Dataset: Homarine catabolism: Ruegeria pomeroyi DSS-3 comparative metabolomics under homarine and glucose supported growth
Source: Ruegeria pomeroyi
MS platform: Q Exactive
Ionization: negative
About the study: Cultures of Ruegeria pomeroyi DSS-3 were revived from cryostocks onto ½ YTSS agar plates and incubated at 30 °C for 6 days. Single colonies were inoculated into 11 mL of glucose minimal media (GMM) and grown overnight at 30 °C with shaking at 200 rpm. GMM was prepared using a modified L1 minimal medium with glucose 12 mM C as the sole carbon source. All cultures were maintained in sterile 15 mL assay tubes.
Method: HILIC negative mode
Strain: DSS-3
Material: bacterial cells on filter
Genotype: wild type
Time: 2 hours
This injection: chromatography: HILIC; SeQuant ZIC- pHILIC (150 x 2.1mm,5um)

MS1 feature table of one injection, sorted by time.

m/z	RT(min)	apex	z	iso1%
96.055	0.09	3.3e5	-	-
154.062	0.09	3.1e5	-	-
129.055	0.09	2.6e5	-	-
84.950	0.09	2.3e5	-	-
113.023	0.09	1.6e5	-	-
89.023	0.09	1.6e5	-	-
99.008	0.09	1.5e5	-	-
92.049	0.09	1.5e5	-	-
138.019	0.09	1.3e5	-	-
227.058	0.09	1.2e5	-	-
198.022	0.09	1.1e5	-	-
123.008	0.09	1.1e5	-	-
127.039	0.09	9.4e4	-	-
71.024	0.09	7.4e4	-	-
141.055	0.09	5.5e4	-	-
139.003	0.09	5.3e4	-	-
101.982	0.11	5.9e4	-	-
269.249	0.14	2.4e5	-	-
66.009	0.16	3.2e5	-	-
227.201	0.16	1.3e5	-	-
61.017	0.16	1.2e5	-	-
114.935	0.16	1.1e5	-	-
61.014	0.16	5.4e4	-	-
171.102	0.16	4.6e4	-	-
98.955	0.16	4.3e4	-	-
102.055	0.17	1.4e5	-	-
241.217	0.17	7.4e4	-	-
76.011	0.17	5.3e4	-	-
272.883	0.19	9.6e4	-	-
91.021	0.19	8.5e4	-	-
146.965	0.19	7.7e4	-	-
112.014	0.21	9.9e4	-	-
119.060	0.21	4.8e4	-	-
132.019	0.24	3.9e4	-	-
214.081	0.26	1.1e5	-	-
337.331	0.26	5.3e4	-	-
178.902	0.29	4.1e4	-	-
152.034	0.31	4.5e4	-	-
474.286	0.31	4.0e4	-	-
172.062	0.32	4.9e4	-	-
190.073	0.32	3.9e4	-	-
187.062	0.32	3.7e4	-	-
186.078	0.34	1.1e5	-	-
173.082	0.34	7.3e4	-	-
111.055	0.35	1.4e5	-	-
61.017	0.37	1.2e5	-	-
248.080	0.39	4.2e4	-	-
116.034	0.39	3.9e4	-	-
99.008	0.42	3.4e4	-	-
164.046	0.44	5.5e4	-	-
250.145	0.44	5.4e4	-	-
173.046	0.44	4.9e4	-	-
96.984	0.44	3.9e4	-	-
202.073	0.44	3.8e4	-	-
161.046	0.44	3.7e4	-	-
206.046	0.46	5.1e4	-	-
146.035	0.47	3.5e4	-	-
136.891	0.47	3.3e4	-	-
157.086	0.49	4.2e4	-	-
150.030	0.49	4.1e4	-	-
84.019	0.49	4.0e4	-	-
61.017	0.50	9.3e4	-	-
227.021	0.50	3.8e4	-	-
265.157	0.50	3.3e4	-	-
61.026	0.52	3.5e4	-	-
122.035	0.54	9.6e4	-	-
116.024	0.54	5.4e4	-	-
112.050	0.54	4.6e4	-	-
94.029	0.54	4.3e4	-	-
123.067	0.54	4.3e4	-	-
76.987	0.55	1.0e5	-	-
162.078	0.55	5.9e4	-	-
339.200	0.55	3.9e4	-	-
157.011	0.57	4.6e4	-	-
134.046	0.57	3.8e4	-	-
100.945	0.58	1.6e5	-	-
239.140	0.58	9.4e4	-	-
80.011	0.58	6.0e4	-	-
138.030	0.58	3.5e4	-	-
214.081	0.60	1.4e5	-	-
211.277	0.60	3.6e4	-	-
118.004	0.65	3.6e4	-	-
162.959	0.67	4.0e4	-	-
143.070	0.67	3.7e4	-	-
107.043	0.70	1.6e5	-	-
133.051	0.70	1.3e5	-	-
90.009	0.70	4.8e4	-	-
67.029	0.72	5.7e4	-	-
115.006	0.72	4.0e4	-	-
116.024	0.72	3.9e4	-	-
172.062	0.72	3.6e4	-	-
190.073	0.73	3.4e4	-	-
61.009	0.77	3.5e4	-	-
61.027	0.78	4.5e4	-	-
228.070	0.81	4.3e4	-	-
188.939	0.83	4.9e4	-	-
122.966	0.85	4.2e4	-	-
171.102	0.86	3.5e4	-	-
123.066	0.90	4.7e4	-	-
107.037	0.91	4.5e4	-	-
61.003	0.93	9.7e4	-	-
61.027	0.93	4.4e4	-	-
78.918	0.93	4.0e4	-	-
172.062	0.93	3.8e4	-	-
258.921	0.93	3.8e4	-	-
225.089	0.93	3.8e4	-	-
226.992	0.93	3.7e4	-	-
143.070	0.93	3.5e4	-	-
474.286	0.93	3.5e4	-	-
138.030	0.94	4.0e4	-	-
154.946	0.96	1.1e5	-	-
248.080	0.96	5.2e4	-	-
146.035	0.96	4.1e4	-	-
157.011	0.96	3.6e4	-	-
61.016	0.98	8.0e4	-	-
162.078	0.99	4.8e4	-	-
108.038	0.99	3.5e4	-	-
173.957	0.99	3.5e4	-	-
76.987	1.01	7.9e4	-	-
149.046	1.01	5.4e4	-	-
257.240	1.03	3.9e4	-	-
161.082	1.04	4.8e4	-	-
72.992	1.04	3.7e4	-	-
185.082	1.04	3.5e4	-	-
82.960	1.04	3.4e4	-	-
117.091	1.06	9.1e4	-	-
100.945	1.07	1.6e5	-	-
162.959	1.07	4.3e4	-	-
166.957	1.07	3.8e4	-	-
61.016	1.09	7.4e4	-	-
61.027	1.09	3.9e4	-	-
226.986	1.09	3.6e4	-	-
84.019	1.11	4.8e4	-	-
151.062	1.11	3.8e4	-	-
61.001	1.14	2.3e5	-	-
235.953	1.14	3.4e4	-	-
198.078	1.17	6.5e4	-	-
134.894	1.17	5.7e4	-	-
119.060	1.17	4.7e4	-	-
89.013	1.17	4.5e4	-	-
129.055	1.17	4.5e4	-	-
187.062	1.17	4.0e4	-	-
133.040	1.17	4.0e4	-	-
283.630	1.17	3.6e4	-	-
78.966	1.20	4.3e4	-	-
859.379	1.22	5.8e4	-	-
165.040	1.22	5.2e4	-	-
683.276	1.23	4.6e4	-	-
611.255	1.27	2.3e5	1	30
481.034	1.27	7.3e4	-	-
135.055	1.27	4.1e4	-	-
597.422	1.27	3.9e4	-	-
415.057	1.28	5.4e4	-	-
539.380	1.28	4.3e4	-	-
379.076	1.28	3.6e4	-	-
365.060	1.30	1.1e5	-	-
401.027	1.30	1.1e5	-	-
76.987	1.30	9.3e4	-	-
417.022	1.31	2.1e5	1	14
567.229	1.31	1.4e5	1	29
337.015	1.31	7.8e4	-	-
61.016	1.31	7.3e4	-	-
481.338	1.31	6.9e4	-	-
301.048	1.33	2.9e5	-	-
315.064	1.33	1.5e5	-	-
239.059	1.33	3.7e4	-	-
287.032	1.34	1.5e5	-	-
226.972	1.34	3.6e4	-	-
88.987	1.34	3.5e4	-	-
146.965	1.34	3.4e4	-	-
353.010	1.36	1.6e5	-	-
168.988	1.36	5.5e4	-	-
381.055	1.36	5.0e4	-	-
212.979	1.36	3.8e4	-	-
445.068	1.36	3.7e4	-	-
273.003	1.37	5.7e4	-	-
241.144	1.37	4.8e4	-	-
387.169	1.37	4.3e4	-	-
119.024	1.37	4.2e4	-	-
193.107	1.37	3.4e4	-	-
293.176	1.39	2.1e5	1	27
237.035	1.39	1.8e5	-	-
224.056	1.39	6.1e4	-	-
201.149	1.39	3.9e4	-	-
251.051	1.39	3.9e4	-	-
423.296	1.40	7.3e4	-	-
365.254	1.42	8.8e4	-	-
567.266	1.42	4.6e4	-	-
539.234	1.42	4.0e4	-	-
171.138	1.45	1.5e5	-	-
162.981	1.45	6.6e4	-	-
329.139	1.45	4.0e4	-	-
118.926	1.45	3.7e4	-	-
229.144	1.45	3.4e4	-	-
401.087	1.46	6.3e4	-	-
317.043	1.46	4.9e4	-	-
253.144	1.46	4.8e4	-	-
203.013	1.46	4.0e4	-	-
345.171	1.46	3.5e4	-	-
140.045	1.46	3.4e4	-	-
